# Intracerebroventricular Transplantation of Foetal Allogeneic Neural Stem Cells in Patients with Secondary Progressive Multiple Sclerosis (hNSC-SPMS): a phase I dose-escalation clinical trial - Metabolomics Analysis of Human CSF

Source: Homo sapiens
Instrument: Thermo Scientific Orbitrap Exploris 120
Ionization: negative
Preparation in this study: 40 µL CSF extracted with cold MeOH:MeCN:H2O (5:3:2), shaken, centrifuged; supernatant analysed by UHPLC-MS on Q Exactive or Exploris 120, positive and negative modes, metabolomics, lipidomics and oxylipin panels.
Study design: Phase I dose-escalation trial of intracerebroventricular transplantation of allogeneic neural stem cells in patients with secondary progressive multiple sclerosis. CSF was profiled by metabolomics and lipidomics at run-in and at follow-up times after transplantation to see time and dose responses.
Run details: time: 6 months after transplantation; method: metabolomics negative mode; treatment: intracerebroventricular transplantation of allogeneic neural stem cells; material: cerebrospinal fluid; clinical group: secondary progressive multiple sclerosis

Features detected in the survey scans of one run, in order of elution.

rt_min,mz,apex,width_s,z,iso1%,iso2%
0.07,115.0513,8.9e4,2,-,-,-
0.10,68.0142,1.2e5,4,-,-,-
0.11,114.9341,1.1e5,5,-,-,-
0.12,93.0207,7.8e4,1,-,-,-
0.15,93.0207,8.4e4,3,-,-,-
0.17,87.0088,1.0e5,3,-,-,-
0.19,116.9725,1.2e5,1,-,-,-
0.21,112.9857,9.1e4,7,-,-,-
0.21,93.0207,9.1e4,3,-,-,-
0.22,96.9697,8.8e4,2,-,-,-
0.24,86.0248,9.7e4,5,-,-,-
0.24,75.0088,2.0e5,4,-,-,-
0.25,87.0088,1.1e5,9,-,-,-
0.26,116.9725,1.4e5,8,-,-,-
0.26,114.9341,1.0e5,13,-,-,-
0.31,75.0088,1.7e5,3,-,-,-
0.32,93.0207,9.3e4,6,-,-,-
0.35,116.9725,1.2e5,1,-,-,-
0.36,112.9857,8.6e4,18,-,-,-
0.40,75.0088,2.2e5,8,-,-,-
0.40,68.0142,1.4e5,9,-,-,-
0.41,86.0248,9.9e4,4,-,-,-
0.42,116.9725,1.3e5,6,-,-,-
0.44,86.0248,9.9e4,2,-,-,-
0.47,86.0248,8.7e4,3,-,-,-
0.49,116.9725,1.1e5,2,-,-,-
0.50,188.9718,1.1e5,16,-,-,-
0.52,114.9341,1.0e5,6,-,-,-
0.53,221.9580,8.2e4,24,-,-,-
0.54,325.0654,4.4e5,2,1,11,-
0.54,216.8538,1.9e5,2,-,-,-
0.54,347.0472,6.7e4,1,-,-,-
0.55,87.0088,1.7e5,12,-,-,-
0.55,302.0518,1.7e5,4,-,-,-
0.55,403.0086,7.2e5,2,1,15,-
0.55,244.9395,3.7e5,1,-,-,-
0.55,200.9496,1.8e5,1,-,-,-
0.55,68.0142,1.4e5,9,-,-,-
0.55,156.9598,1.2e5,1,-,-,-
0.55,432.1260,1.1e5,3,-,-,-
0.55,627.2073,8.6e4,2,2,72,-
0.55,521.6425,7.5e4,4,2,52,-
0.56,98.9559,3.6e5,1,-,-,-
0.56,272.9344,1.2e5,2,-,-,-
0.56,115.0513,1.1e5,30,-,-,-
0.56,294.9933,9.7e4,2,-,-,-
0.56,290.9451,1.1e6,2,-,-,-
0.56,213.0017,3.3e5,3,-,-,-
0.56,87.0087,3.2e5,1,-,-,-
0.56,260.0776,2.9e5,5,-,-,-
0.56,291.9445,1.3e5,2,-,-,-
0.56,140.9649,1.3e5,2,-,-,-
0.56,157.0871,1.2e5,20,-,-,-
0.56,182.9602,8.9e4,2,-,-,-
0.56,401.0508,1.4e6,3,1,13,5
0.56,310.9691,4.0e5,3,-,-,-
0.56,439.9633,2.1e5,2,-,-,-
0.56,215.5593,1.4e5,4,-,-,-
0.56,423.0330,1.1e5,2,-,-,-
0.56,447.9588,1.1e5,2,-,-,-
0.56,553.0256,1.0e5,3,-,-,-
0.56,256.9395,1.0e5,2,-,-,-
0.56,271.0572,1.0e5,5,-,-,-
0.56,259.8394,9.2e4,2,-,-,-
0.56,520.9998,6.5e4,2,-,-,-
0.56,367.8864,6.4e4,2,-,-,-
0.56,443.0614,6.3e4,2,-,-,-
0.57,203.9474,5.0e5,3,-,-,-
0.57,185.9549,1.7e5,3,-,-,-
0.57,168.9993,1.6e5,3,-,-,-
0.57,118.9421,1.1e5,3,-,-,-
0.57,220.9218,9.2e4,2,-,-,-
0.57,178.9507,7.4e4,3,-,-,-
0.57,103.0037,6.3e4,2,-,-,-
0.57,196.8853,8.2e5,2,-,-,-
0.57,435.0450,7.3e5,4,-,-,-
0.57,440.9616,2.9e5,2,1,14,-
0.57,328.9426,2.8e5,2,-,-,-
0.57,293.9429,2.6e5,3,-,-,-
0.57,274.9722,1.9e5,3,-,-,-
0.57,353.8991,1.7e5,2,-,-,-
0.57,158.9598,1.3e5,3,-,-,-
0.57,158.9392,8.1e4,2,-,-,-
0.57,314.9269,7.8e4,2,-,-,-
0.57,443.8723,7.5e4,2,-,-,-
0.57,166.0405,6.6e4,8,-,-,-
0.57,257.9303,6.4e4,1,-,-,-
0.57,289.9479,6.4e4,2,-,-,-
0.58,438.9665,7.9e5,2,-,-,-
0.58,141.0169,7.8e5,2,-,-,-
0.58,98.9559,6.8e5,1,-,-,-
0.58,326.9341,2.4e5,3,-,-,-
0.58,240.8958,1.7e5,2,-,-,-
0.58,425.0031,1.6e5,3,-,-,-
0.58,254.9493,1.6e5,2,-,-,-
0.58,115.0401,1.4e5,33,-,-,-
0.58,247.4381,1.1e5,2,-,-,-
0.58,242.8913,1.0e5,1,-,-,-
0.58,197.8853,9.7e4,2,-,-,-
0.58,368.8841,9.6e4,2,-,-,-
0.58,348.8995,7.7e4,2,-,-,-
0.58,329.9405,7.6e4,3,-,-,-
0.58,362.8802,7.4e4,1,-,-,-
0.58,88.9543,6.9e4,2,-,-,-
0.58,476.9133,6.7e4,2,-,-,-
0.58,276.8422,6.6e4,2,-,-,-
0.58,124.0404,6.6e4,5,-,-,-
0.58,292.9450,6.8e5,2,1,11,35
0.58,247.9372,4.6e5,2,-,-,-
0.58,442.8743,3.5e5,2,-,-,-
0.58,345.9046,2.9e5,2,1,13,-
0.58,310.9533,2.5e5,2,1,23,43
0.58,551.0302,2.1e5,2,-,-,-
0.58,116.9492,1.9e5,2,-,-,-
0.58,405.0287,1.5e5,3,-,-,-
0.58,494.8862,1.4e5,2,1,46,88
0.58,330.9380,1.3e5,2,-,-,-
0.58,461.1463,1.0e5,3,2,44,-
0.58,279.9371,9.9e4,2,-,-,-
0.58,630.9934,8.9e4,2,-,-,-
0.58,244.9979,8.8e4,3,-,-,-
0.58,460.9484,8.4e4,3,-,-,-
0.58,72.9931,8.3e4,2,-,-,-
0.58,464.8561,8.2e4,2,-,-,-
0.58,558.9158,7.6e4,2,-,-,-
0.58,404.9286,7.3e4,3,-,-,-
0.58,118.9446,7.0e4,3,-,-,-
0.59,344.9068,1.3e6,2,-,-,-
0.59,346.9023,5.8e5,2,-,-,-
0.59,216.9094,5.3e5,4,-,-,-
0.59,80.9168,4.0e5,1,-,-,-
0.59,406.9923,3.4e5,3,-,-,-
0.59,273.0103,3.0e5,3,-,-,-
0.59,366.8887,2.1e5,2,-,-,-
0.59,444.8698,1.8e5,2,-,-,-
0.59,250.9324,1.5e5,3,-,-,-
0.59,86.0248,9.2e4,5,-,-,-
0.59,160.9552,6.5e4,3,-,-,-
0.59,174.9546,6.4e4,2,-,-,-
0.59,536.9339,2.9e5,2,1,22,34
0.59,348.8146,1.8e5,2,-,-,-
0.59,592.8535,1.0e5,1,-,-,-
0.59,424.9016,9.8e4,3,-,-,-
0.59,350.8102,9.2e4,1,-,-,-
0.60,136.8917,1.4e6,3,-,-,-
0.60,254.9816,6.4e5,4,-,-,-
0.60,135.8948,5.1e5,3,-,-,-
0.60,196.9232,4.1e5,2,-,-,-
0.60,248.9784,2.5e5,2,-,-,-
0.60,137.8918,2.1e5,1,-,-,-
0.60,420.9939,1.6e5,4,-,-,-
0.60,304.8980,1.5e5,1,-,-,-
0.60,304.9410,8.6e4,2,-,-,-
0.60,121.0295,7.6e4,10,-,-,-
0.60,116.9725,6.6e4,2,-,-,-
0.60,237.0075,6.6e5,5,-,-,-
0.60,286.9087,6.3e5,4,-,-,-
0.60,264.9433,4.3e5,3,-,-,-
0.60,481.6595,3.0e5,5,2,68,-
0.60,98.9643,1.7e5,3,-,-,-
0.60,286.8239,1.4e5,1,-,-,-
0.60,266.9015,1.4e5,3,-,-,-
0.60,299.0935,9.1e4,2,-,-,-
0.60,311.9815,6.4e4,1,-,-,-
0.60,98.9559,9.8e5,2,-,-,-
0.60,283.9140,8.8e5,3,-,-,-
0.60,85.0294,8.3e5,2,-,-,-
0.60,178.9051,7.0e5,3,-,-,-
0.60,188.8565,6.4e5,2,-,-,-
0.60,206.8603,4.3e5,1,-,-,-
0.60,264.9056,3.8e5,3,-,-,-
0.60,154.9986,2.3e5,3,-,-,-
0.60,180.9004,2.2e5,2,-,-,-
0.60,599.1942,2.2e5,4,-,-,-
0.60,259.0224,2.2e5,5,-,-,-
0.60,97.9595,2.0e5,4,-,-,-
0.60,266.9403,1.8e5,2,-,-,-
0.60,189.8542,1.6e5,2,-,-,-
0.60,220.9158,1.6e5,2,-,-,-
0.60,217.0161,1.5e5,4,-,-,-
0.60,330.8418,1.3e5,3,-,-,-
0.60,168.9142,1.3e5,1,-,-,-
0.60,188.0564,1.3e5,3,-,-,-
0.60,192.8489,1.2e5,1,-,-,-
0.60,66.0098,1.1e5,26,-,-,-
0.60,293.0450,1.0e5,4,-,-,-
0.60,220.9535,7.7e4,1,-,-,-
0.60,638.1243,7.1e4,3,-,-,-
0.61,202.0722,5.9e5,3,-,-,-
0.61,179.9030,3.3e5,3,-,-,-
0.61,208.8574,2.4e5,3,-,-,-
0.61,93.0207,2.2e5,2,-,-,-
0.61,156.9159,2.1e5,3,-,-,-
0.61,210.0286,1.9e5,3,-,-,-
0.61,170.8837,1.8e5,3,-,-,-
0.61,242.0670,1.3e5,5,-,-,-
0.61,376.0900,1.2e5,1,-,-,-
0.61,181.9000,1.1e5,2,-,-,-
0.61,305.0877,9.4e4,2,-,-,-
0.61,170.9114,9.3e4,2,-,-,-
0.61,236.0235,8.2e4,2,-,-,-
0.61,109.0408,6.5e4,14,-,-,-
0.61,285.9111,4.8e5,2,-,-,-
0.61,154.9188,4.8e5,3,-,-,-
0.61,130.9986,4.5e5,3,-,-,-
0.61,132.9368,4.4e5,3,-,-,-
0.61,88.9880,3.6e5,3,-,-,-
0.61,195.8109,3.0e5,3,-,-,-
0.61,199.8051,2.2e5,2,-,-,-
0.61,248.0234,2.1e5,3,-,-,-
0.61,132.9002,1.9e5,4,-,-,-
0.61,145.0143,1.6e5,5,-,-,-
0.61,182.8976,1.6e5,3,-,-,-
0.61,189.0042,1.4e5,3,-,-,-
0.61,574.1086,1.4e5,4,-,-,-
0.61,268.8510,1.3e5,2,-,-,-
0.61,294.7088,1.2e5,3,-,-,-
0.61,292.7123,1.1e5,1,-,-,-
0.61,158.9392,1.0e5,2,-,-,-
0.61,436.0484,1.0e5,5,-,-,-
0.61,207.0145,1.0e5,2,-,-,-
0.61,168.8358,9.1e4,2,-,-,-
0.61,261.0728,8.8e4,3,-,-,-
0.61,450.7591,8.5e4,2,-,-,-
0.62,92.9280,1.2e6,2,-,-,-
0.62,124.9914,4.1e5,2,-,-,-
0.62,133.0143,4.0e5,3,-,-,-
0.62,558.1676,3.9e5,3,1,22,-
0.62,90.0278,3.8e5,2,-,-,-
0.62,146.0459,2.9e5,2,-,-,-
0.62,128.0353,2.1e5,2,-,-,-
0.62,355.0882,2.1e5,2,-,-,-
0.62,174.0409,1.6e5,3,-,-,-
0.62,171.0412,1.4e5,3,-,-,-
0.62,242.9914,1.1e5,2,-,-,-
0.62,154.9062,1.0e5,2,-,-,-
0.62,265.9034,8.7e4,2,-,-,-
0.62,189.0404,1.4e5,1,-,-,-
0.63,197.8080,4.5e5,3,-,-,-
0.63,645.1305,2.9e5,4,-,-,-
0.63,226.9964,2.6e5,3,-,-,-
0.63,180.9024,2.5e5,3,-,-,-
0.63,117.0194,2.4e5,4,-,-,-
0.63,211.0014,1.8e5,4,-,-,-
0.63,231.0988,1.5e5,2,-,-,-
0.63,275.1249,1.3e5,2,-,-,-
0.63,294.9934,1.3e5,2,-,-,-
0.63,78.9591,9.6e4,3,-,-,-
0.63,393.2779,9.4e4,2,-,-,-
0.63,274.1045,1.3e6,3,1,11,-
0.63,147.0299,9.6e5,3,1,7,-
0.63,75.0088,8.3e5,2,-,-,-
0.63,161.0456,7.6e5,4,-,-,-
0.63,205.0353,5.1e5,3,-,-,-
0.63,193.0264,4.5e5,3,-,-,-
0.63,96.9698,4.2e5,4,-,-,-
0.63,241.0120,3.7e5,2,-,-,-
0.63,206.8605,3.1e5,1,-,-,-
0.63,333.0593,2.5e5,3,-,-,-
0.63,259.0130,2.3e5,3,-,-,-
0.63,132.0303,1.9e5,3,-,-,-
0.63,783.0056,1.9e5,2,-,-,-
0.63,170.8330,1.8e5,2,-,-,-
0.63,72.9931,1.7e5,2,-,-,-
0.63,208.9858,1.5e5,1,-,-,-
0.63,98.9669,1.4e5,3,-,-,-
0.63,425.0712,1.4e5,3,-,-,-
0.63,288.7784,1.4e5,3,-,-,-
0.63,344.0753,1.3e5,2,-,-,-
0.63,103.0037,1.2e5,2,-,-,-
0.63,189.4947,1.0e5,5,-,-,-
0.64,94.9251,9.4e5,2,-,-,-
0.64,171.0065,6.1e5,3,-,-,-
0.64,267.0722,5.9e5,3,-,-,-
0.64,193.0352,4.5e5,3,-,-,-
0.64,694.0017,3.4e5,1,-,-,-
0.64,209.0302,3.0e5,3,-,-,-
0.64,193.9789,2.7e5,2,-,-,-
0.64,838.6718,2.7e5,1,-,-,-
0.64,225.0615,2.4e5,2,-,-,-
0.64,204.0335,2.3e5,2,-,-,-
0.64,160.8421,2.1e5,3,-,-,-
0.64,839.3373,1.9e5,1,-,-,-
0.64,647.1276,1.8e5,4,-,-,-
0.64,197.0222,1.8e5,4,-,-,-
0.64,836.6755,1.7e5,1,3,122,-
0.64,838.5053,1.4e5,2,-,-,-
0.64,261.0287,1.3e5,2,-,-,-
0.64,783.6717,1.2e5,1,-,-,-
0.64,160.0377,1.1e5,7,-,-,-
0.64,99.0088,1.1e5,3,-,-,-
0.64,367.2435,7.6e4,2,-,-,-
0.64,126.9647,6.6e5,33,-,-,-
0.64,142.9729,5.2e5,3,-,-,-
0.64,70.9461,3.9e5,2,-,-,-
0.64,694.6674,3.6e5,2,-,-,-
0.64,80.9749,3.0e5,4,-,-,-
0.64,365.2464,2.5e5,3,-,-,-
0.64,296.0380,2.4e5,2,-,-,-
0.64,695.9983,2.3e5,2,-,-,-
0.64,197.9733,2.3e5,2,-,-,-
0.64,87.9726,2.2e5,3,-,-,-
0.64,123.9493,1.8e5,1,-,-,-
0.64,230.0670,1.8e5,3,-,-,-
0.64,301.9826,1.7e5,1,-,-,-
0.64,782.3399,1.4e5,2,-,-,-
0.64,125.9464,1.3e5,2,-,-,-
0.64,396.1147,1.2e5,3,-,-,-
0.64,349.0550,9.2e4,2,-,-,-
0.64,326.0649,8.2e4,2,-,-,-
0.65,167.8344,1.3e6,3,-,-,-
0.65,105.0193,1.2e6,3,-,-,-
0.65,497.0928,9.2e5,4,1,30,51
0.65,571.1116,5.7e5,4,1,49,57
0.65,140.9759,5.7e5,2,-,-,-
0.65,195.9760,4.3e5,2,-,-,-
0.65,72.9431,3.3e5,3,-,-,-
0.65,170.8295,3.3e5,3,-,-,-
0.65,89.9697,2.1e5,2,-,-,-
0.65,423.0739,1.7e5,4,-,-,-
0.65,169.8317,1.5e5,3,-,-,-
0.65,177.0406,9.8e4,4,-,-,-
0.65,148.8639,1.4e6,1,-,-,-
0.65,204.8253,9.7e5,1,-,-,-
0.65,248.9658,4.1e5,1,-,-,-
0.65,719.1488,1.1e5,3,-,-,-
0.65,182.9472,1.1e6,1,-,-,-
0.65,154.9337,9.3e5,1,-,-,-
0.66,198.9247,2.1e5,1,-,-,-
0.66,705.4882,9.2e5,1,-,-,-
0.66,156.8778,5.1e5,1,-,-,-
0.66,192.9885,3.4e5,1,-,-,-
0.67,260.9791,6.7e5,1,-,-,-
0.67,124.9914,5.7e5,3,-,-,-
0.67,205.0176,9.0e5,1,-,-,-
0.67,80.9169,7.8e5,5,-,-,-
0.67,78.9189,7.5e5,6,-,-,-
0.68,403.0211,1.4e6,1,-,-,-
0.68,213.0171,1.4e6,1,-,-,-
0.68,321.0181,7.9e5,1,-,-,-
0.68,485.0243,7.7e5,1,-,-,-
0.68,267.0723,7.0e5,2,-,-,-
0.68,219.0454,5.2e5,1,-,-,-
0.68,663.0460,4.8e5,1,-,-,-
0.68,701.0228,1.3e6,1,-,-,-
0.68,440.9979,1.3e6,1,-,-,-
0.68,213.0493,1.2e6,1,-,-,-
0.68,391.0711,1.1e6,1,-,-,-
0.68,276.9918,1.0e6,1,-,-,-
0.68,403.0834,1.0e6,1,-,-,-
0.68,309.0681,9.8e5,1,-,-,-
0.68,513.0556,9.2e5,1,-,-,-
0.68,523.0011,8.7e5,1,-,-,-
0.68,473.0742,8.7e5,1,-,-,-
0.68,177.0405,8.6e5,1,-,-,-
0.68,797.0415,8.2e5,1,-,-,-
0.68,402.9742,7.5e5,1,-,-,-
0.68,555.0771,6.6e5,1,-,-,-
0.68,567.0064,6.3e5,1,-,-,-
0.68,484.9774,5.4e5,1,-,-,-
0.68,200.0541,5.1e5,1,-,-,-
0.68,637.0804,4.9e5,1,-,-,-
0.68,605.0042,4.7e5,1,-,-,-
0.68,159.0299,4.4e5,1,-,-,-
0.68,687.0071,4.4e5,1,-,-,-
0.68,73.0295,4.2e5,2,-,-,-
0.68,170.0435,4.0e5,1,-,-,-
0.68,295.0523,3.7e5,1,-,-,-
0.68,470.9877,3.4e5,1,-,-,-
0.68,74.0248,3.3e5,4,-,-,-
0.68,459.0583,3.3e5,1,-,-,-
0.68,186.0384,3.1e5,1,-,-,-
0.68,388.9846,3.1e5,2,-,-,-
0.68,98.0248,2.8e5,2,-,-,-
0.68,731.0332,2.1e5,3,-,-,-
0.69,325.1252,1.2e6,1,-,-,-
0.69,738.9999,1.0e6,8,-,-,-
0.69,724.9846,7.3e5,1,-,-,-
0.69,118.0510,6.2e5,2,-,-,-
0.69,298.1143,5.1e5,2,-,-,-
0.69,806.9876,4.7e5,1,-,-,-
0.69,343.0621,4.5e5,1,-,-,-
0.69,413.0531,4.2e5,1,-,-,-
0.69,458.0745,4.0e5,1,-,-,-
0.69,235.0200,4.0e5,1,-,-,-
0.69,211.0824,3.8e5,1,-,-,-
0.69,495.0561,3.6e5,2,-,-,-
0.69,120.0316,3.4e5,40,-,-,-
0.69,307.0647,3.1e5,1,-,-,-
0.69,197.0316,1.2e6,1,-,-,-
0.69,154.0622,1.0e6,2,-,-,-
0.69,130.0622,9.4e5,1,-,-,-
0.69,121.0507,5.8e5,1,-,-,-
0.69,83.0251,3.0e5,1,-,-,-
0.69,297.1191,1.1e6,1,-,-,-
0.70,165.0767,8.6e5,1,-,-,-
0.70,245.0641,5.6e5,1,-,-,-
0.70,168.0779,3.6e5,2,-,-,-
0.70,183.0275,2.8e5,1,-,-,-
0.70,236.0653,1.9e5,3,-,-,-
